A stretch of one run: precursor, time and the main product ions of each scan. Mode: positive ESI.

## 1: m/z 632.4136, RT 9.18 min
171.1256[16]
187.1125[29]
189.0546[18]
221.0768[16]
248.1317[42]
251.1009[16]
251.1303[19]
266.1400[44]
267.1455[21]
293.1745[40]
299.0542[17]
305.0179[17]
355.0644[16]
356.0692[18]
359.1877[17]
440.3653[16]
460.2670[17]
477.3325[32]
573.3954[24]
630.4446[26]
630.5121[22]
632.4066[100]

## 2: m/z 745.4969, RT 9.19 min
184.0730[34]
195.0041[100]
196.0080[10]
493.2603[7]
549.4896[7]
551.5051[34]
552.5076[23]
553.5057[12]
572.4712[5]
573.4832[15]
574.4878[9]
591.4943[6]
601.5291[9]
602.5219[6]
603.5350[16]
604.5427[7]
663.4969[7]
685.4794[15]
686.4775[8]
741.5038[5]
743.5027[12]
745.5051[19]

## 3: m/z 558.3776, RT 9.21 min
181.1235[24]
190.1218[13]
197.0823[87]
198.0813[13]
208.1368[14]
216.1063[23]
221.0790[39]
234.1125[13]
236.1264[35]
249.0774[14]
252.1221[20]
254.1385[22]
274.1017[16]
305.1697[21]
334.1257[36]
388.2458[21]
446.2477[93]
447.2494[36]
448.2664[39]
498.3468[15]
500.3673[26]
558.3736[100]

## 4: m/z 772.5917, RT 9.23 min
184.0736[70]
245.2260[9]
247.2434[15]
257.2259[29]
274.2520[27]
275.2376[60]
276.2395[7]
280.2640[13]
282.2788[8]
292.2637[63]
293.2618[13]
300.2901[100]
301.2919[20]
310.2750[14]
364.3190[9]
410.3684[7]
556.5120[11]
557.5076[7]
574.5201[44]
575.5197[16]
592.5341[18]
593.5380[10]

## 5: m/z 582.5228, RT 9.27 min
238.1069[6]
347.2956[100]
348.2952[30]
503.2424[28]
504.2459[29]
535.2700[26]
536.2703[15]
537.2747[7]
551.2619[4]
579.2599[25]
580.2628[21]

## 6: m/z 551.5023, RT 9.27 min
186.1381[8]
190.1248[26]
208.1363[21]
209.1169[10]
212.0939[11]
234.1147[19]
236.1250[81]
236.1603[16]
246.1488[8]
251.1899[8]
251.2336[10]
252.1236[20]
254.1402[50]
264.1820[19]
311.2996[9]
386.3159[9]
391.2820[20]
435.2574[10]
521.2949[28]
548.5095[9]
549.2885[100]
551.5011[14]

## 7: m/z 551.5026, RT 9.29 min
175.1071[10]
203.1803[10]
205.1223[10]
207.2137[20]
215.1463[13]
218.1156[10]
236.1303[86]
237.1447[11]
249.2530[10]
251.2385[9]
254.1366[36]
272.1489[9]
279.1546[9]
281.1542[11]
348.2653[9]
391.2866[25]
521.2979[10]
522.2932[19]
549.2864[100]
549.4064[11]
549.4778[35]
551.5108[31]

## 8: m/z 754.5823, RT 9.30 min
184.0736[46]
217.1122[12]
229.1942[12]
245.2280[24]
257.2246[43]
273.2188[14]
274.2529[100]
275.2381[82]
276.2425[12]
292.2629[39]
300.2903[21]
362.3039[10]
365.1366[21]
413.2689[15]
414.2715[18]
544.4882[10]
556.5035[26]
557.5087[13]
559.5346[17]
574.5149[16]
575.5198[15]
751.4494[12]

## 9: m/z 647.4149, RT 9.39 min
187.1051[10]
207.1069[9]
217.1195[11]
235.1349[17]
253.1371[10]
261.1062[9]
281.1347[32]
297.1091[10]
297.1898[11]
429.3421[11]
475.2798[11]
494.3552[10]
535.2888[18]
536.2990[10]
586.4026[15]
587.3947[16]
589.4175[13]
590.3976[11]
645.4407[17]
645.4666[18]
645.5060[15]
647.4122[100]

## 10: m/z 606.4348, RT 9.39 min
184.0742[14]
190.1322[13]
207.1319[19]
217.1250[55]
235.1351[27]
258.1458[57]
259.1469[19]
276.1628[48]
277.1650[27]
294.1717[13]
305.1577[14]
322.1662[34]
336.1807[100]
337.1775[26]
365.1855[22]
382.1882[20]
434.2921[41]
461.2494[12]
494.3145[13]
497.3158[12]
547.2717[35]
604.4768[14]

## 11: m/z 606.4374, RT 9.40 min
190.1182[10]
193.1464[12]
217.1221[13]
234.1511[12]
235.1287[17]
252.1013[13]
258.1528[51]
276.1595[100]
277.1649[27]
314.1034[10]
322.1658[58]
323.1671[15]
336.1823[65]
364.1753[16]
382.1827[12]
434.2882[40]
436.2873[11]
494.3041[48]
495.3079[10]
548.2835[19]
603.4417[12]
606.4380[45]

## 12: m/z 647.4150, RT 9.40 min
205.0852[16]
235.1340[34]
236.1331[21]
270.1162[14]
281.1418[25]
282.1420[19]
290.1988[13]
297.1167[19]
301.0902[13]
393.2273[12]
426.2406[13]
451.3112[21]
475.2761[23]
489.5262[12]
538.3452[22]
539.3392[14]
567.2262[15]
587.3865[24]
588.3950[17]
645.4811[90]
645.5742[12]
647.4142[100]

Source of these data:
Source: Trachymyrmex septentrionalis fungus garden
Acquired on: maXis
Method: C18 reversed phase, ESI, maXis Q-TOF
Extract: dichloromethane/methanol
Material: fungus garden
Study: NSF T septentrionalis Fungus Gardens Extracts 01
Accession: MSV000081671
